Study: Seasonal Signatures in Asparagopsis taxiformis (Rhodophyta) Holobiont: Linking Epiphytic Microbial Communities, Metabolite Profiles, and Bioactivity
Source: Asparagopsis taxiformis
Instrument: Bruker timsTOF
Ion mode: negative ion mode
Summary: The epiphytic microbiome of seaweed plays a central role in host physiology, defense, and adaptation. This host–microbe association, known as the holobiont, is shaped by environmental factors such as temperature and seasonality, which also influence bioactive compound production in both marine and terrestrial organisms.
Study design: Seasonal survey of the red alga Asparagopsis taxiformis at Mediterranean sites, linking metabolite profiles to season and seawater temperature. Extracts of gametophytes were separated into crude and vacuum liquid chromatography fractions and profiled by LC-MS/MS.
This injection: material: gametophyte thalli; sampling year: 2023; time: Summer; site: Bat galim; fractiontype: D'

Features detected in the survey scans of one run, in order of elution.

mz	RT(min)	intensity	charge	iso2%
917.6211	10.39	2.1e3	-	-
465.3381	10.42	5.2e3	-	-
478.3548	10.42	4.1e3	-	-
365.2656	10.42	3.2e3	-	-
681.4131	10.48	5.6e3	1	-
461.3632	10.48	2.6e3	-	-
556.2692	10.48	1.2e3	-	-
391.0212	10.51	3.6e3	-	-
476.2763	10.51	3.4e3	-	-
405.0369	10.51	2.6e3	-	-
699.4201	10.53	4.0e3	-	-
625.3886	10.53	3.8e3	-	-
679.2772	10.53	2.5e3	-	-
517.2873	10.53	2.4e3	-	-
393.3742	10.56	3.0e3	-	-
829.5689	10.56	2.6e3	-	-
844.5883	10.56	1.5e3	-	-
417.3407	10.62	5.5e3	-	-
669.4111	10.62	4.8e3	-	-
713.4038	10.62	1.8e3	-	-
649.3105	10.62	1.3e3	-	-
679.3970	10.65	5.2e3	1	-
328.2863	10.65	3.0e3	-	-
843.5841	10.65	2.4e3	-	-
662.3276	10.65	2.2e3	-	-
743.4103	10.65	2.1e3	-	-
537.3924	10.65	1.9e3	-	-
745.4098	10.65	1.6e3	-	-
830.5706	10.65	1.4e3	-	-
819.5461	10.65	1.4e3	-	-
276.8196	10.65	1.3e3	-	-
294.1798	10.65	1.3e3	-	-
827.5889	10.68	5.5e3	1	-
734.3100	10.68	3.2e3	-	-
833.3274	10.68	2.2e3	-	-
274.8216	10.68	1.5e3	-	-
710.2663	10.68	1.4e3	-	-
715.4180	10.68	1.2e3	-	-
554.3145	10.68	1.1e3	-	-
182.9890	10.71	4.4e3	-	-
549.3839	10.71	4.1e3	-	-
614.3587	10.71	2.7e3	-	-
737.4984	10.71	2.2e3	-	-
621.4827	10.71	1.6e3	-	-
196.9105	10.71	1.4e3	-	-
761.5445	10.74	5.7e3	1	-
841.6045	10.74	4.9e3	1	-
170.8452	10.74	4.5e3	-	-
403.3253	10.74	3.9e3	1	-
736.2891	10.74	3.4e3	1	-
732.2938	10.74	2.8e3	-	-
777.5527	10.74	2.6e3	1	-
344.2814	10.74	2.2e3	-	-
817.5605	10.74	1.9e3	1	-
345.2835	10.74	1.6e3	-	-
161.1005	10.77	5.3e3	-	-
282.2806	10.77	3.2e3	-	-
411.1701	10.77	1.7e3	-	-
395.3896	10.77	1.7e3	-	-
691.2871	10.77	1.6e3	-	-
531.3741	10.77	1.4e3	-	-
534.3030	10.80	3.8e3	-	-
550.3858	10.80	1.9e3	-	-
694.6104	10.80	1.3e3	-	-
196.8431	10.83	3.4e3	-	-
526.3129	10.83	1.5e3	-	-
634.2891	10.83	1.2e3	-	-
699.4223	10.86	5.4e3	-	-
680.5966	10.86	2.0e3	-	-
198.8402	10.86	1.9e3	-	-
569.2834	10.86	1.1e3	-	-
643.5758	10.90	5.8e3	1	-
172.9582	10.90	5.0e3	-	-
232.9250	10.90	4.4e3	-	-
977.6424	10.90	4.1e3	1	-
372.3050	10.90	3.5e3	-	-
773.6343	10.90	2.1e3	-	-
363.1851	10.90	2.0e3	-	-
637.4323	10.90	1.8e3	-	-
808.2792	10.90	1.6e3	-	-
842.4820	10.90	1.4e3	-	-
591.4300	10.90	1.3e3	-	-
669.4117	10.93	5.2e3	1	-
963.6263	10.93	4.5e3	1	-
445.3330	10.93	3.8e3	-	-
657.4121	10.93	3.2e3	-	-
613.3297	10.93	2.3e3	-	-
695.3930	10.93	1.9e3	-	-
840.4788	10.93	1.9e3	-	-
804.5005	10.93	1.8e3	-	-
698.4115	10.93	1.4e3	-	-
725.4401	10.96	5.7e3	1	-
288.7789	10.96	3.8e3	-	-
357.3200	10.96	3.8e3	-	-
320.9983	10.96	3.2e3	-	-
491.3742	10.96	3.1e3	-	-
680.6202	10.96	3.0e3	1	-
477.3596	10.96	2.8e3	-	-
171.1029	10.96	1.7e3	-	-
864.5214	10.96	1.6e3	-	-
725.4033	10.96	1.6e3	-	-
605.4464	10.96	1.5e3	-	-
717.4363	10.96	1.5e3	-	-
469.2886	10.96	1.2e3	-	-
704.5723	10.99	4.2e3	-	-
525.3108	10.99	4.1e3	-	-
553.3121	10.99	3.6e3	-	-
718.6089	10.99	3.2e3	-	-
299.0449	10.99	3.2e3	-	-
731.4381	10.99	3.0e3	1	56
763.5797	10.99	2.8e3	-	-
691.5804	10.99	2.8e3	-	-
706.5819	10.99	2.7e3	-	-
501.4166	10.99	2.7e3	-	-
735.5278	10.99	2.7e3	1	-
446.2429	10.99	2.3e3	-	-
144.9650	10.99	2.3e3	-	-
129.0558	10.99	2.1e3	-	-
615.3628	10.99	2.0e3	-	-
797.5554	10.99	2.0e3	-	-
455.2720	10.99	1.9e3	-	-
199.1707	10.99	1.9e3	-	-
230.8311	10.99	1.9e3	-	-
365.2191	10.99	1.8e3	-	-
237.0987	10.99	1.6e3	-	-
418.3439	10.99	1.6e3	-	-
290.7760	10.99	1.5e3	-	-
325.1849	10.99	1.3e3	-	-
678.6028	10.99	1.2e3	-	-
638.2884	11.02	5.2e3	-	-
536.4084	11.02	5.0e3	-	-
723.4549	11.02	4.6e3	1	-
465.3381	11.02	4.3e3	-	-
729.6268	11.02	4.2e3	1	-
721.4996	11.02	3.9e3	1	106
221.0673	11.02	3.8e3	-	-
719.5507	11.02	3.7e3	1	-
935.4150	11.02	3.7e3	1	49
461.3629	11.02	3.4e3	-	-
537.3940	11.02	3.4e3	1	52
681.4927	11.02	3.3e3	-	-
228.8333	11.02	3.2e3	-	-
949.4313	11.02	3.2e3	-	-
821.5432	11.02	3.0e3	1	-
647.3070	11.02	2.9e3	-	-
539.3269	11.02	2.8e3	-	-
740.2184	11.02	2.7e3	-	-
121.0296	11.02	2.6e3	-	-
765.5559	11.02	2.6e3	1	-
845.6377	11.02	2.6e3	1	-
443.1417	11.02	2.5e3	-	-
710.2648	11.02	2.5e3	-	-
611.3837	11.02	2.4e3	1	-
633.2877	11.02	2.3e3	-	-
715.4206	11.02	2.3e3	-	-
585.3608	11.02	2.3e3	-	-
328.2862	11.02	2.3e3	-	-
726.6254	11.02	2.2e3	-	-
835.5585	11.02	2.1e3	-	-
631.2900	11.02	2.1e3	-	-
103.0039	11.02	1.9e3	-	-
421.1495	11.02	1.9e3	-	-
311.1176	11.02	1.9e3	-	-
717.5730	11.02	1.9e3	-	-
925.3876	11.02	1.9e3	-	-
226.8353	11.02	1.8e3	-	-
343.2674	11.02	1.7e3	-	-
671.4244	11.02	1.7e3	-	-
792.5486	11.02	1.7e3	-	-
115.0766	11.02	1.6e3	-	-
779.5718	11.02	1.6e3	-	-
425.1860	11.02	1.6e3	-	-
803.5802	11.02	1.6e3	-	-
738.5074	11.02	1.5e3	-	-
749.5423	11.02	1.5e3	-	-
682.6333	11.02	1.5e3	-	-
799.5553	11.02	1.5e3	-	-
719.8558	11.02	1.4e3	-	-
719.4494	11.02	1.4e3	-	-
618.2832	11.02	1.4e3	-	-
276.8192	11.02	1.4e3	-	-
705.4371	11.02	1.4e3	-	-
719.8851	11.02	1.4e3	-	-
727.5377	11.05	5.7e3	1	-
127.0015	11.05	4.0e3	-	-
555.3101	11.05	3.7e3	-	-
759.6179	11.05	3.4e3	1	-
833.6779	11.05	3.0e3	-	-
141.0172	11.05	3.0e3	-	-
737.4708	11.05	2.9e3	1	-
479.3055	11.05	2.8e3	-	-
738.2202	11.05	2.7e3	-	-
452.0180	11.05	2.7e3	-	-
657.3352	11.05	2.6e3	1	-
850.5055	11.05	2.3e3	-	-
174.0772	11.05	2.2e3	-	-
561.4387	11.05	2.2e3	-	-
100.9337	11.05	2.0e3	-	-
755.4266	11.05	1.9e3	-	-
757.4278	11.05	1.9e3	-	-
705.4726	11.05	1.8e3	-	-
666.3041	11.05	1.8e3	-	-
705.1833	11.05	1.7e3	-	-
699.4149	11.05	1.6e3	-	-
719.1670	11.05	1.6e3	-	-
719.0485	11.05	1.6e3	-	-
236.1056	11.05	1.5e3	-	-
722.3028	11.05	1.5e3	-	-
719.7216	11.05	1.4e3	-	-
669.6059	11.05	1.4e3	-	-
817.5929	11.05	1.3e3	-	-
680.4773	11.05	1.3e3	-	-
477.3882	11.05	1.3e3	-	-
659.3813	11.05	1.3e3	-	-
740.6422	11.05	1.2e3	-	-
174.8412	11.08	3.8e3	-	-
515.2819	11.08	3.6e3	-	-
755.5286	11.08	2.8e3	1	68
555.2676	11.08	2.2e3	-	-
755.5667	11.08	1.9e3	-	-
719.6095	11.08	1.8e3	-	-
739.4176	11.08	1.8e3	-	-
171.1391	11.08	1.8e3	-	-
274.8220	11.08	1.6e3	-	-
764.5776	11.08	1.6e3	-	-
554.3630	11.08	1.3e3	-	-
485.2715	11.11	3.2e3	1	52
793.5433	11.11	1.6e3	-	-
419.1518	11.14	3.6e3	-	-
732.3315	11.14	2.9e3	-	-
746.3460	11.14	2.3e3	-	-
383.1752	11.14	2.2e3	-	-
554.3139	11.14	1.6e3	-	-
253.0942	11.14	1.5e3	-	-
728.6391	11.14	1.2e3	-	-
564.3445	11.16	4.9e3	-	-
334.7261	11.16	2.9e3	-	-
332.7286	11.16	2.6e3	-	-
543.2698	11.20	3.0e3	-	-
545.2682	11.20	2.8e3	-	-
343.0211	11.20	2.5e3	-	-
708.6497	11.20	1.4e3	-	-
569.2233	11.22	1.1e3	-	-
693.4122	11.24	4.8e3	-	-
598.5422	11.24	1.8e3	-	-
473.2963	11.29	3.4e3	-	-
320.9985	11.29	2.6e3	-	-
497.3405	11.29	2.2e3	-	-
475.2938	11.29	2.1e3	-	-
302.9881	11.29	1.9e3	-	-
185.0612	11.31	5.3e3	-	-
640.2903	11.31	2.2e3	-	-
519.3262	11.31	1.7e3	-	-
651.4017	11.36	2.4e3	-	-
294.1797	11.36	1.1e3	-	-
672.2739	11.38	4.3e3	-	-
353.3430	11.38	3.3e3	-	-
326.2712	11.40	2.0e3	-	-
640.3028	11.44	3.1e3	-	-
476.2764	11.44	2.4e3	-	-
517.2895	11.44	2.0e3	-	-
496.2829	11.46	2.2e3	-	-
405.0377	11.46	1.2e3	-	-
437.3189	11.52	1.8e3	-	-
234.9209	11.56	2.3e3	-	-
314.8940	11.59	2.1e3	-	-
154.9476	11.61	4.2e3	-	-
237.9161	11.63	5.4e3	-	-
316.8897	11.63	2.7e3	-	-
174.9543	11.63	2.2e3	-	-
156.9437	11.63	1.5e3	-	-
374.8606	11.65	2.2e3	-	-
290.9036	11.65	1.7e3	-	-
184.8639	11.65	1.6e3	-	-
240.9084	11.67	4.2e3	-	-
318.8857	11.67	3.7e3	-	-
378.8524	11.67	3.0e3	-	-
134.8949	11.67	2.0e3	-	-
320.8815	11.67	1.9e3	-	-
471.2243	11.67	1.2e3	-	-
178.9453	11.69	5.9e3	-	-
176.9496	11.69	4.0e3	-	-
376.8564	11.69	3.9e3	-	-
239.9118	11.69	3.0e3	-	-
298.8797	11.69	2.1e3	-	-
525.2116	11.71	1.4e3	-	-
300.8747	11.71	1.2e3	-	-
180.9410	11.72	2.9e3	-	-
158.9391	11.72	2.3e3	-	-
100.9681	11.72	2.0e3	-	-
276.8752	11.72	1.4e3	-	-
156.9552	11.76	1.6e3	-	-
304.8588	11.77	1.3e3	-	-
134.9732	11.79	2.6e3	-	-
368.8375	11.79	1.5e3	-	-
119.9471	11.81	2.4e3	-	-
248.8956	11.81	1.9e3	-	-
138.8755	11.81	1.8e3	-	-
116.9606	11.81	1.6e3	-	-
130.9520	11.81	1.3e3	-	-
246.8987	11.83	5.4e3	-	-
180.9266	11.83	2.4e3	-	-
410.8231	11.84	1.5e3	-	-
408.8301	11.84	1.5e3	-	-
354.8601	11.86	1.9e3	-	-
288.8889	11.86	1.6e3	-	-
116.9726	11.88	2.2e3	-	-
392.8567	11.90	4.2e3	-	-
498.8208	11.90	1.6e3	-	-
188.9060	11.90	1.3e3	-	-
286.8915	11.92	4.2e3	-	-
458.8286	11.94	2.6e3	-	-
120.9488	11.94	2.0e3	-	-
474.8483	11.96	2.1e3	-	-
145.9709	11.96	1.9e3	-	-
652.7905	11.98	2.2e3	-	-
608.7936	11.98	1.4e3	-	-
160.9495	12.02	2.0e3	-	-
596.7864	12.02	1.4e3	-	-
668.7680	12.02	1.4e3	-	-
184.9683	12.02	1.1e3	-	-
434.8548	12.04	3.7e3	-	-
368.8849	12.04	2.2e3	-	-
162.9603	12.06	4.1e3	-	-
930.6902	12.06	3.1e3	-	-
734.7363	12.06	1.9e3	-	-
331.8946	12.06	1.7e3	-	-
588.7979	12.06	1.4e3	-	-
456.8354	12.08	4.5e3	-	-
416.8996	12.08	3.3e3	-	-
328.8889	12.08	1.4e3	-	-
295.9075	12.08	1.3e3	-	-
864.7181	12.08	1.2e3	-	-
620.7860	12.10	3.3e3	-	-
567.8030	12.10	2.3e3	-	-
114.9345	12.10	1.9e3	-	-
348.3888	12.10	1.8e3	-	-
593.8075	12.10	1.8e3	-	-
450.8335	12.10	1.3e3	-	-
946.6631	12.10	1.2e3	-	-
559.8164	12.12	4.8e3	-	-
580.8135	12.12	2.4e3	-	-
679.7731	12.12	2.1e3	-	-
646.7873	12.12	1.9e3	-	-
690.7614	12.12	1.8e3	-	-
852.7172	12.12	1.5e3	-	-
401.8711	12.14	4.2e3	-	-
640.7828	12.14	4.1e3	-	-
587.8005	12.14	3.4e3	-	-
726.7502	12.14	2.4e3	-	-
840.7003	12.14	2.3e3	-	-
428.8564	12.14	2.3e3	-	-
682.7708	12.14	1.6e3	-	-
768.7372	12.14	1.6e3	-	-
613.3005	12.14	1.3e3	2	-
453.8514	12.14	1.2e3	-	-
546.8259	12.16	5.3e3	-	-
355.8741	12.16	3.4e3	-	-
673.7683	12.16	2.9e3	-	-
693.7651	12.16	2.3e3	-	-
142.9964	12.16	2.1e3	-	-
573.8105	12.16	2.0e3	-	-
401.3712	12.16	1.9e3	-	-
779.7310	12.16	1.8e3	-	-
694.7620	12.16	1.7e3	-	-
791.7414	12.16	1.6e3	-	-
362.8906	12.16	1.5e3	-	-
743.7443	12.16	1.4e3	-	-
687.7609	12.16	1.3e3	-	-
383.8589	12.16	1.3e3	-	-
665.7808	12.18	5.4e3	-	-
408.8562	12.18	5.0e3	-	-
384.8770	12.18	4.6e3	-	-
540.8218	12.18	2.9e3	-	-
482.8722	12.18	2.7e3	-	-
381.8747	12.18	2.5e3	-	-
771.7434	12.18	2.5e3	-	-
246.9429	12.18	2.4e3	-	-
376.8892	12.18	2.2e3	-	-
662.7707	12.18	2.2e3	-	-
470.8412	12.18	2.1e3	-	-
626.7908	12.18	2.0e3	-	-
361.8830	12.18	1.9e3	-	-
414.8653	12.18	1.7e3	-	-
576.8062	12.18	1.7e3	-	-
314.9012	12.18	1.6e3	-	-
534.8181	12.18	1.5e3	-	-
760.7504	12.18	1.2e3	-	-
685.7774	12.19	4.0e3	-	-
738.7590	12.19	3.0e3	-	-
522.8071	12.19	2.9e3	-	-
746.7473	12.19	2.2e3	-	-
732.7544	12.19	2.0e3	-	-
368.3854	12.19	1.8e3	-	-
648.7702	12.19	1.7e3	-	-
609.7901	12.19	1.7e3	-	-
758.7527	12.19	1.6e3	-	-
715.7565	12.19	1.5e3	-	-
668.7772	12.19	1.3e3	-	-
796.7260	12.19	1.3e3	-	-
